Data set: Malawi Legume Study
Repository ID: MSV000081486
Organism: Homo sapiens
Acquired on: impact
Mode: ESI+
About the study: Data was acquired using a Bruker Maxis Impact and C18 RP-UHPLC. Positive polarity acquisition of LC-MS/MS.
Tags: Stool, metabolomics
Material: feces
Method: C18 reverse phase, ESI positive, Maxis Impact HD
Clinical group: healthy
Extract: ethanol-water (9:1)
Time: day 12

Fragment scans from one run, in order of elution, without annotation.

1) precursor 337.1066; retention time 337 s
<pre>
88.0458(864)
123.1273(864)
200.0747(529)
202.8769(1058)
219.0223(474)
243.9602(474)
250.9384(446)
253.9332(836)
274.1407(641)
287.0583(641)
288.9564(501)
291.9901(780)
301.1369(474)
311.9911(891)
312.8960(752)
325.9640(724)
328.9393(836)
330.9240(529)
331.4018(641)
332.0135(668)
337.1073(10000)
</pre>

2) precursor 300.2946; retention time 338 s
<pre>
81.0772(779)
95.0962(930)
110.1084(450)
159.1154(435)
163.0095(405)
191.0430(450)
191.1280(555)
212.2235(555)
212.9670(600)
264.2320(495)
268.1498(405)
270.2787(750)
282.2826(10000)
283.2834(2654)
284.2949(1664)
300.2939(2234)
</pre>

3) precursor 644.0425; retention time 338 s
<pre>
163.0091(4063)
244.1058(3595)
274.0192(3439)
279.2396(3439)
320.9098(3595)
324.0670(3595)
342.1270(3907)
386.2216(3907)
468.8546(4063)
503.2786(5000)
533.4457(3751)
539.2676(5783)
540.2854(7034)
542.0190(4063)
546.5956(4688)
555.5951(4377)
557.2965(10000)
573.4626(4844)
575.2975(5000)
608.4930(4063)
640.8322(4221)
641.0112(6563)
</pre>

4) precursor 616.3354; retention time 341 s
<pre>
212.9192(6602)
232.9273(3777)
243.9419(4412)
245.9414(10000)
246.9250(8540)
247.9398(5967)
248.9186(3936)
267.9443(5586)
269.9395(3650)
285.9537(4539)
287.9511(6094)
289.9453(6792)
290.9290(4824)
311.9498(3745)
313.2786(3872)
351.9613(5811)
393.9708(6636)
413.9796(3840)
475.9986(5142)
477.9875(6001)
540.0041(9238)
558.0138(6191)
</pre>

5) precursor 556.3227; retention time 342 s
<pre>
86.0658(2798)
87.0723(1038)
129.0759(912)
146.0856(9907)
147.0722(1069)
155.0138(912)
164.1041(1100)
216.1093(1100)
221.0899(975)
252.9836(912)
313.2226(1100)
313.2754(8208)
313.7888(1069)
314.2817(2043)
385.1121(975)
447.3344(1163)
467.2145(1069)
472.9035(1132)
538.3152(1006)
539.3130(1038)
554.3364(1289)
556.3257(10000)
</pre>

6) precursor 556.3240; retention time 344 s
<pre>
82.0720(471)
86.0667(1599)
128.0759(1044)
146.0852(9546)
147.0857(875)
164.0973(589)
185.0391(555)
279.9593(640)
295.0110(657)
313.2751(4663)
341.6822(589)
399.2738(522)
466.2305(555)
480.5869(690)
490.0091(673)
505.0117(488)
533.0252(724)
536.2546(640)
538.3310(1111)
539.3247(690)
554.3480(589)
556.3232(10000)
</pre>

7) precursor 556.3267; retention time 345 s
<pre>
86.0660(1820)
87.0655(829)
146.0850(10000)
147.0932(558)
155.0160(721)
164.0955(739)
173.0996(739)
210.0481(612)
213.0065(522)
226.8942(504)
229.9574(468)
239.2478(486)
258.9562(486)
313.2736(3081)
314.2816(1460)
503.9018(793)
509.1461(468)
512.4619(522)
517.0435(612)
530.9860(540)
538.3181(739)
556.3313(3262)
</pre>

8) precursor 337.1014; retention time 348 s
<pre>
126.0596(553)
138.9240(553)
159.0152(763)
172.9471(579)
193.9787(632)
209.0755(553)
212.9132(579)
220.0042(632)
225.9744(710)
228.9610(447)
244.7315(579)
249.0094(710)
266.0677(447)
275.0185(447)
277.2221(579)
279.2234(710)
304.0031(684)
304.8992(869)
317.2353(710)
321.2856(579)
322.2627(1210)
337.1036(10000)
</pre>

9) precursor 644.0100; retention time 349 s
<pre>
136.9258(648)
159.1168(550)
190.9532(589)
213.9736(491)
355.0413(570)
370.4231(648)
440.1787(589)
449.2841(491)
521.2747(511)
551.3368(511)
556.9583(629)
557.2922(1689)
557.5980(589)
563.9557(491)
566.8455(629)
582.0067(904)
593.3146(511)
599.3141(609)
602.0236(589)
641.5073(1002)
642.3517(806)
644.0121(10000)
</pre>

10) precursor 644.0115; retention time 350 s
<pre>
195.9639(594)
236.9173(509)
243.0227(526)
248.1155(526)
280.9160(730)
307.1507(509)
317.0605(577)
321.1240(509)
339.2941(764)
522.2448(696)
539.2734(577)
557.2798(1019)
558.2759(1307)
575.2927(815)
583.3155(526)
598.3055(764)
602.0179(866)
616.3147(934)
621.3183(526)
641.0105(1036)
642.3612(1223)
644.0088(10000)
</pre>

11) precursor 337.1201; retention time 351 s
<pre>
138.0901(7336)
159.1219(7664)
186.0966(9331)
203.9310(8668)
205.1041(6332)
230.9888(7664)
234.9353(7001)
246.9014(7001)
250.1853(7336)
250.9507(6332)
275.0642(9003)
310.8985(6667)
314.6729(8668)
322.1223(10000)
323.2466(5335)
335.2388(8333)
</pre>

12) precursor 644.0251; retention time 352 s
<pre>
98.9920(1842)
122.0682(757)
133.0912(855)
206.1083(855)
207.0056(1448)
233.1325(954)
317.0735(1514)
317.9808(888)
318.2510(789)
367.3311(1151)
378.0157(888)
402.7314(888)
441.3019(822)
478.2847(1217)
539.2822(2302)
563.2958(954)
576.1788(1053)
598.3342(855)
603.3152(789)
617.9684(822)
640.9777(954)
644.0173(10000)
</pre>

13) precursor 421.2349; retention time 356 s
<pre>
85.0349(1037)
98.0643(526)
105.0748(351)
146.9842(798)
152.9878(319)
155.0079(383)
194.9529(399)
198.9461(319)
215.0331(319)
221.0539(686)
236.9621(654)
265.2538(479)
297.0931(303)
321.1425(765)
322.1549(542)
327.1315(415)
351.0898(494)
370.0974(479)
372.8781(399)
377.8194(399)
402.4929(399)
421.2375(10000)
</pre>

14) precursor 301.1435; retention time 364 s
<pre>
109.1033(558)
147.1216(349)
149.0168(383)
171.0072(366)
201.9936(575)
204.9800(296)
210.9980(453)
213.9512(366)
213.9832(401)
232.9339(540)
236.8241(488)
237.1164(575)
252.2698(401)
256.9456(314)
259.1349(383)
263.2346(558)
270.2949(366)
275.0504(523)
277.1739(383)
282.2841(383)
299.2209(435)
301.1442(10000)
</pre>

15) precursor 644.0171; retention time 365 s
<pre>
166.0582(815)
172.9433(1003)
202.0959(690)
209.0707(815)
219.1002(815)
317.0015(784)
393.9568(784)
425.0513(690)
457.2231(1035)
520.0668(753)
527.8924(753)
565.1334(690)
571.1216(909)
582.0175(690)
592.2684(659)
601.9789(847)
602.0517(1223)
623.1902(972)
623.4433(1003)
629.3307(784)
641.4900(721)
644.0114(10000)
</pre>

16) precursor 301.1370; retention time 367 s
<pre>
95.0888(7062)
97.1069(7646)
110.0747(5295)
111.0876(5882)
136.9366(5882)
209.1684(10000)
218.1241(6472)
228.9592(7646)
247.8313(6180)
251.1190(5295)
252.9176(7354)
264.2693(5000)
274.8927(7354)
275.1471(7944)
282.2430(8236)
282.2877(5295)
285.1332(4708)
294.1674(5882)
</pre>

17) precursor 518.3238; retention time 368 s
<pre>
104.1122(2698)
146.9887(641)
147.1213(528)
149.9840(509)
180.9688(528)
211.0551(490)
237.2267(528)
242.2861(736)
313.2757(1339)
320.0514(472)
383.7641(509)
391.1370(528)
458.0154(566)
459.2545(2510)
460.2499(1510)
476.2490(472)
479.3511(528)
482.5478(528)
515.3195(4812)
515.8125(1830)
516.3129(2037)
518.3268(10000)
</pre>

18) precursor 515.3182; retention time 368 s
<pre>
85.0314(469)
102.0244(576)
102.0963(746)
104.1126(4797)
133.9764(597)
198.9691(831)
242.2785(469)
256.1156(448)
274.9187(725)
308.8877(533)
313.1267(490)
313.2747(1259)
358.0053(469)
359.1883(555)
387.0808(576)
452.0400(533)
459.1815(746)
459.2501(6182)
460.2451(555)
484.1945(555)
485.7713(469)
515.3159(10000)
</pre>

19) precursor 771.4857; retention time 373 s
<pre>
89.9899(621)
104.1065(621)
135.0631(807)
152.8906(776)
264.2656(1305)
304.8744(1087)
305.1518(683)
356.8586(652)
382.0201(901)
384.9906(776)
404.2926(901)
447.0464(745)
487.2019(807)
525.6576(901)
592.2485(994)
685.3867(1242)
709.0876(714)
738.9870(870)
752.1749(807)
762.1854(994)
769.0895(994)
771.4847(10000)
</pre>

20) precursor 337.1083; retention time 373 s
<pre>
85.0476(690)
167.0061(690)
168.9552(552)
200.0197(1058)
204.0454(529)
253.0730(552)
296.1252(644)
313.2094(1172)
335.0015(529)
337.1079(10000)
</pre>

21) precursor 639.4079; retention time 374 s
<pre>
169.9142(434)
199.9929(334)
213.1134(367)
227.1744(367)
235.1374(501)
263.0587(501)
268.9535(417)
287.1468(434)
287.9519(384)
313.2721(334)
372.3521(351)
382.2589(401)
383.1836(351)
391.1965(534)
403.1945(351)
553.3212(484)
572.0295(367)
594.2897(334)
605.3650(801)
631.0624(484)
637.3425(468)
639.4047(10000)
</pre>

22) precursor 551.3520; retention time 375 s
<pre>
142.0667(511)
198.0089(511)
199.0956(489)
202.0015(533)
208.8644(600)
239.2459(756)
245.0973(489)
294.8165(578)
303.1888(622)
368.1040(555)
381.3150(511)
396.3893(489)
404.9659(667)
413.1964(489)
465.2357(845)
466.2549(1000)
468.1267(489)
490.8829(778)
493.8875(578)
506.9984(711)
548.3053(867)
551.3568(10000)
</pre>

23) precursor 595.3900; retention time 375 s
<pre>
128.9612(484)
209.9912(414)
233.0034(397)
265.0029(484)
277.1563(605)
283.0204(466)
322.0347(397)
339.2896(708)
347.1535(414)
348.1742(397)
373.6789(484)
419.0472(432)
444.7108(553)
451.2132(397)
495.3997(432)
509.2744(1882)
524.2809(605)
549.0931(414)
573.3271(484)
587.9103(432)
592.3784(605)
595.3844(10000)
</pre>

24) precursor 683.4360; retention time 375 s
<pre>
156.0791(375)
199.0933(278)
217.1916(339)
307.9536(303)
318.1823(412)
356.9668(339)
391.1662(266)
430.0895(278)
505.7264(291)
509.5024(266)
524.2940(266)
550.6315(339)
579.4594(278)
596.1368(278)
597.2906(291)
597.3345(629)
620.5458(266)
635.0214(266)
637.3713(375)
663.5425(291)
663.9714(291)
683.4327(10000)
</pre>

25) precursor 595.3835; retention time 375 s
<pre>
96.0573(309)
122.0194(358)
151.0734(309)
247.2196(272)
257.1459(370)
274.9154(309)
330.9686(444)
366.0532(272)
386.1799(358)
397.0217(321)
399.1150(296)
416.2010(321)
416.7050(296)
422.9272(346)
464.1976(395)
488.7166(370)
520.1937(370)
526.5956(333)
557.1956(296)
565.4821(370)
593.3382(420)
595.3818(10000)
</pre>

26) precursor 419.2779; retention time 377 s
<pre>
82.0725(664)
161.0152(450)
163.0766(407)
171.8002(750)
171.9711(535)
172.8816(664)
173.1236(643)
203.9414(493)
212.9118(364)
247.1414(600)
267.1476(450)
293.1301(428)
300.1994(385)
303.1860(728)
313.2091(600)
321.1478(407)
333.1479(535)
341.6625(385)
348.0414(428)
350.8903(450)
417.2588(471)
419.2741(10000)
</pre>

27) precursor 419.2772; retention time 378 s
<pre>
152.0708(664)
152.8867(402)
155.0238(437)
182.1073(385)
264.2594(280)
278.2505(402)
280.2567(315)
293.1399(542)
321.1957(280)
337.1985(385)
339.2249(699)
340.2281(612)
357.2300(2238)
358.2054(385)
361.2277(315)
363.8420(350)
373.2234(280)
375.2361(822)
386.3492(332)
411.2901(594)
416.7196(402)
419.2804(10000)
</pre>

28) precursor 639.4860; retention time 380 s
<pre>
321.2099(1516)
339.2223(8281)
340.2248(1796)
341.2221(421)
357.2332(9785)
358.2365(2223)
375.2438(3000)
639.4869(10000)
</pre>

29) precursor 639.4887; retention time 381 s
<pre>
132.0488(1372)
159.1411(883)
228.9152(1635)
259.9246(1013)
321.2187(1863)
339.2245(8398)
340.2206(1536)
341.2370(915)
357.2329(10000)
358.2484(1569)
359.2421(948)
368.1868(948)
373.0335(915)
375.2392(2091)
377.3570(850)
407.0672(850)
446.9807(1046)
516.9545(980)
559.6848(883)
576.4272(1078)
610.0966(1177)
639.4901(7515)
</pre>

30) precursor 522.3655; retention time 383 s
<pre>
83.0914(1551)
88.0457(1850)
104.1111(5802)
105.1141(1100)
108.8737(1651)
151.0473(1750)
155.0114(1150)
184.0787(10000)
185.0801(2750)
304.9753(1100)
335.1332(1401)
339.2843(1250)
341.2769(1200)
341.3084(7702)
397.2464(1651)
415.7412(1500)
452.7269(1651)
477.8807(1250)
481.1582(1450)
482.9577(1450)
503.1118(1600)
519.8184(1301)
</pre>

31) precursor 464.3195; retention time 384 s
<pre>
142.0186(4286)
147.0042(5357)
165.0951(4286)
170.0531(5537)
171.0068(6786)
171.0680(10000)
198.0409(7857)
220.2054(6609)
247.1053(4823)
293.3013(6252)
294.9587(6429)
309.9725(5000)
310.3140(7143)
311.1909(4643)
311.3195(5357)
316.0963(5357)
321.0067(5180)
324.2736(6429)
416.9403(5000)
442.2065(5895)
449.1079(4823)
451.3642(5000)
</pre>

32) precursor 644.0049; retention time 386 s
<pre>
86.1034(1187)
87.0483(742)
98.9929(742)
149.1397(831)
162.9204(712)
181.1011(742)
223.1450(801)
242.0163(653)
278.8371(742)
281.0448(682)
301.1425(653)
317.0535(653)
335.9422(861)
337.1070(742)
465.2341(1246)
499.1144(712)
553.0026(712)
562.0008(831)
568.3012(891)
595.6696(1068)
626.0116(831)
644.0088(10000)
</pre>

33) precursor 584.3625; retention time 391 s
<pre>
112.0827(1000)
119.0913(931)
140.0690(1104)
146.0603(1000)
180.1083(1793)
191.1483(1000)
213.0545(1035)
299.1432(1310)
341.1504(1035)
408.0554(966)
423.3774(1483)
459.2587(1172)
530.3250(1000)
532.3723(1035)
532.5056(966)
542.4355(1035)
558.0098(1448)
561.3447(10000)
562.3478(3828)
563.3498(1931)
579.3622(4622)
580.3417(1793)
</pre>

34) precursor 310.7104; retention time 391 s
<pre>
121.1097(750)
137.1397(878)
139.0247(878)
141.8421(982)
173.1374(853)
209.1226(956)
218.1463(801)
229.1819(878)
240.1674(8994)
241.1638(1111)
249.1700(2041)
252.1375(827)
281.1863(801)
287.6992(1835)
288.1997(801)
296.6935(2559)
299.2019(10000)
299.7052(4133)
300.2006(1525)
301.7016(827)
308.2094(1499)
309.1429(930)
</pre>

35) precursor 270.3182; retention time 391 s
<pre>
97.1061(620)
118.9301(491)
121.0697(513)
125.1297(385)
136.0127(684)
201.0220(513)
259.1696(684)
265.1310(598)
270.3189(10000)
</pre>

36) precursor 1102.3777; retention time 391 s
<pre>
235.0028(640)
239.1186(732)
251.0200(579)
274.0203(671)
442.8970(915)
481.3657(5215)
492.1092(610)
511.0692(610)
526.2780(610)
577.0275(793)
593.6626(823)
643.9440(610)
644.0164(10000)
645.0113(3262)
647.5421(732)
683.1511(671)
683.6721(854)
850.8663(610)
1031.0599(793)
1036.9556(671)
1056.8463(701)
1067.2006(854)
</pre>

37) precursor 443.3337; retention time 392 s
<pre>
95.0913(2639)
121.1055(2117)
123.1231(1932)
135.1206(5029)
149.1367(2944)
163.1512(3130)
175.1524(3987)
177.1661(1932)
187.1487(2056)
189.1639(2852)
191.1795(2056)
203.1823(3005)
204.1832(2639)
215.1829(1718)
217.1963(2362)
221.1918(3406)
229.2081(2454)
247.2112(2484)
423.3676(6504)
424.3773(2639)
441.3741(10000)
443.3392(8896)
</pre>

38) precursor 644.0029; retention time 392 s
<pre>
89.0660(6114)
104.1116(5556)
221.2248(5556)
255.1977(5279)
265.1281(6943)
272.9312(5556)
297.9241(5279)
299.2581(5279)
340.2094(5556)
388.8301(5556)
389.2696(5556)
446.0280(6667)
507.4300(5556)
548.2400(5279)
562.3007(5556)
580.3212(6114)
582.0309(5556)
584.8710(6390)
584.9413(5832)
636.0493(10000)
641.5164(5556)
642.1625(6943)
</pre>

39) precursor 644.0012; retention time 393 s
<pre>
89.0649(753)
132.9901(701)
154.0530(623)
177.0663(1428)
191.1347(519)
313.9449(571)
330.1071(468)
396.6553(779)
409.1242(493)
417.2525(649)
419.1617(623)
428.3577(571)
440.8831(493)
459.2776(545)
471.3402(649)
480.9197(831)
588.2667(519)
597.5876(779)
598.0180(857)
609.0439(701)
623.4290(545)
644.0069(10000)
</pre>

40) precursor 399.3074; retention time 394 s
<pre>
80.9575(826)
86.1040(854)
133.9840(912)
140.9843(712)
150.1412(684)
179.0175(798)
184.0708(883)
184.0985(712)
245.9271(769)
265.9592(741)
282.1763(656)
295.0927(1025)
329.1279(684)
329.1915(656)
356.9949(1567)
359.2481(798)
367.0020(712)
369.0060(883)
375.6863(854)
375.9534(684)
378.0009(1168)
399.3118(10000)
</pre>

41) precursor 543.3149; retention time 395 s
<pre>
91.0471(579)
119.0919(688)
122.0266(688)
224.9402(579)
239.2402(992)
250.9538(661)
253.1463(799)
295.0430(717)
314.2734(579)
314.9232(634)
339.2140(826)
347.1838(579)
412.8877(661)
472.7552(634)
477.2156(881)
493.9996(799)
497.3035(881)
499.2835(799)
505.2456(661)
516.2371(799)
530.0171(744)
543.3160(10000)
</pre>

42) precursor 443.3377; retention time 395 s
<pre>
95.0883(558)
96.0390(493)
149.1386(1159)
161.1361(601)
163.1498(880)
177.9763(687)
183.0974(515)
184.0800(644)
187.1535(515)
190.1646(493)
215.1834(987)
217.2023(751)
219.1723(558)
220.0358(729)
225.0503(536)
232.9319(687)
245.1856(493)
311.9534(558)
355.0133(601)
423.3611(1052)
426.5176(515)
443.3368(10000)
</pre>

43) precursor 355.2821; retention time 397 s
<pre>
75.0302(1013)
77.0131(517)
79.0065(539)
139.0763(603)
141.1355(453)
164.0706(453)
233.0650(431)
233.0854(517)
247.0484(388)
289.2461(625)
324.8955(431)
329.1044(496)
331.3105(884)
336.0516(388)
338.3477(431)
353.3053(625)
355.2807(10000)
</pre>

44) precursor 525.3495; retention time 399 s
<pre>
88.0445(2006)
89.0467(710)
106.0554(1420)
138.8274(988)
151.1398(710)
155.0117(3179)
165.0940(771)
173.0130(710)
184.0764(2098)
197.0836(803)
335.0735(803)
337.2065(864)
339.2969(2932)
341.3085(7437)
342.2983(864)
347.1948(803)
354.3058(2654)
362.9821(803)
421.2758(2068)
463.1712(741)
522.3553(1420)
525.3519(10000)
</pre>

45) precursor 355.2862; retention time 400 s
<pre>
81.0732(1852)
83.0908(1852)
91.0610(1089)
95.0918(2876)
97.1073(1918)
107.0960(893)
109.1056(2810)
121.1042(1721)
133.1075(1046)
135.1184(1155)
137.1379(1655)
151.1562(1198)
161.1366(1852)
163.1505(980)
175.1483(1198)
245.2270(5293)
246.2292(1307)
263.2390(10000)
264.2402(2310)
265.2509(937)
337.2768(3877)
338.2791(2179)
</pre>

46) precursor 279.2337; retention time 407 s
<pre>
81.0796(1699)
88.0455(519)
95.0917(3220)
97.1077(823)
109.0815(501)
109.1046(3792)
111.1197(734)
121.1090(948)
123.1233(2844)
135.1199(841)
137.1030(805)
137.1373(2612)
159.8913(537)
163.1501(447)
164.1547(537)
175.1453(626)
187.1418(465)
196.8901(644)
209.1567(608)
244.2145(573)
261.2205(483)
279.2350(10000)
</pre>

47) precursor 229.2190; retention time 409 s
<pre>
83.0546(533)
85.0681(660)
85.1073(3782)
89.0667(1853)
94.0735(432)
97.0685(787)
97.1060(888)
101.0645(990)
103.0827(1421)
112.1237(812)
117.0947(558)
123.1226(457)
135.1076(990)
143.1086(736)
145.1257(736)
161.0986(736)
173.1571(558)
187.1784(457)
195.0432(762)
229.2187(10000)
</pre>

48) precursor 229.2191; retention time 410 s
<pre>
81.0783(511)
89.0627(1918)
97.0751(614)
97.1063(690)
103.0781(665)
109.1122(742)
111.0861(793)
117.0962(640)
129.1239(435)
131.1092(1023)
134.9681(537)
148.0914(435)
153.1358(537)
173.1589(665)
177.9538(588)
186.9617(461)
206.0246(972)
229.2200(10000)
</pre>

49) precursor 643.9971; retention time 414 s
<pre>
86.0989(6999)
95.0917(5251)
185.0795(8003)
205.0152(7501)
218.9608(6001)
253.1577(6999)
292.1533(6751)
305.1671(8251)
311.2899(5753)
331.2185(5251)
331.9282(6249)
345.1403(5499)
496.7873(6751)
543.0455(6999)
553.1287(5753)
573.0282(8753)
587.1467(7253)
599.9769(10000)
601.3917(6249)
614.1161(5251)
618.0309(5251)
641.4696(5000)
</pre>

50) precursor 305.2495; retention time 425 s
<pre>
105.0773(1218)
109.0946(994)
123.1202(961)
124.1246(833)
133.0999(1025)
135.1193(1506)
147.0835(1571)
161.1342(1250)
163.1267(994)
164.1560(833)
175.1532(994)
193.1223(930)
199.1493(930)
203.1473(833)
221.1611(1122)
223.1631(961)
238.8328(833)
240.0986(801)
282.1777(1378)
287.2334(1186)
287.2619(1058)
305.2515(10000)
</pre>

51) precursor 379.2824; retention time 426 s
<pre>
81.0746(531)
83.0901(531)
155.0098(531)
184.0810(698)
226.9545(670)
235.0642(726)
249.1611(726)
266.8911(587)
282.1084(838)
332.9583(643)
334.1905(782)
339.2303(587)
343.1989(810)
361.2005(922)
362.2055(447)
377.1641(1033)
377.2863(1089)
377.3230(1118)
377.3557(587)
379.2787(10000)
</pre>

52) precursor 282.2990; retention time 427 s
<pre>
91.0622(2258)
95.0905(2176)
97.1071(3305)
109.0862(2339)
109.1047(4352)
111.1231(3790)
112.1250(2176)
139.1144(2742)
149.1383(5322)
154.1727(2983)
155.1104(2339)
163.0746(2581)
163.1526(2176)
179.1896(2258)
193.1673(2661)
212.0966(2419)
220.9455(2500)
247.2421(5483)
263.2319(2822)
265.2512(10000)
265.2866(2419)
271.1239(2500)
</pre>

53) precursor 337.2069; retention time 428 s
<pre>
80.9570(4443)
155.0187(3014)
156.9625(4127)
169.0213(3175)
187.0309(3333)
191.0036(4443)
199.0621(3651)
203.0146(3014)
205.0261(3333)
214.1003(4127)
217.0315(5077)
220.0987(4285)
222.9810(3490)
239.0528(3333)
243.0497(3490)
248.8505(4127)
294.1112(3967)
309.1152(3490)
317.0899(3175)
335.1683(10000)
335.3116(4127)
337.2037(5077)
</pre>

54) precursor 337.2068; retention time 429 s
<pre>
140.9714(2453)
148.9936(2830)
152.9782(2264)
153.0008(2736)
157.0228(3585)
160.9781(2830)
166.0117(2830)
171.0173(4151)
172.9895(2547)
176.9923(2359)
181.0577(4434)
203.0204(4341)
204.0379(2547)
207.0399(2830)
212.9957(2359)
213.0324(2359)
225.0444(2547)
231.0581(2359)
239.0334(2359)
250.9480(3207)
335.1694(10000)
335.2221(3019)
</pre>

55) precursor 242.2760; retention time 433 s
<pre>
85.1095(10000)
158.9691(3778)
160.0030(5333)
</pre>

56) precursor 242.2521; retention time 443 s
<pre>
81.0756(748)
83.0767(748)
150.9792(850)
163.1510(1122)
174.8024(1258)
181.9940(987)
184.8796(680)
224.2358(748)
240.7398(987)
242.2508(10000)
</pre>

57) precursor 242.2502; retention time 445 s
<pre>
84.0845(944)
85.0993(1611)
100.1168(1278)
113.0650(1055)
199.0904(1389)
205.1617(1777)
242.2536(10000)
</pre>

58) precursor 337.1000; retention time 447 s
<pre>
101.0658(4192)
120.9416(3547)
142.9455(4677)
148.9087(3386)
175.1203(2903)
179.0699(4030)
190.0279(2580)
214.1345(3547)
235.1871(2741)
240.8520(4677)
257.2522(2903)
269.0854(6771)
294.7348(4353)
296.7160(4030)
303.2396(3547)
312.0849(2580)
317.2907(4192)
326.8887(3871)
327.2878(4030)
331.2123(10000)
332.1784(4192)
335.3326(4030)
</pre>

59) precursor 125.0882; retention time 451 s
<pre>
83.0683(2318)
116.9743(4492)
125.0875(10000)
</pre>

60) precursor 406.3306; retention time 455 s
<pre>
120.0445(695)
150.9164(668)
155.0113(562)
184.0762(1952)
185.0280(749)
195.1292(668)
264.2722(722)
300.0900(428)
309.2659(749)
339.1905(695)
339.2226(2861)
349.2218(562)
349.2788(856)
357.2733(428)
358.2416(508)
360.2583(641)
360.3253(2085)
361.3261(1177)
371.2639(856)
391.1971(428)
399.8582(508)
406.3275(10000)
</pre>
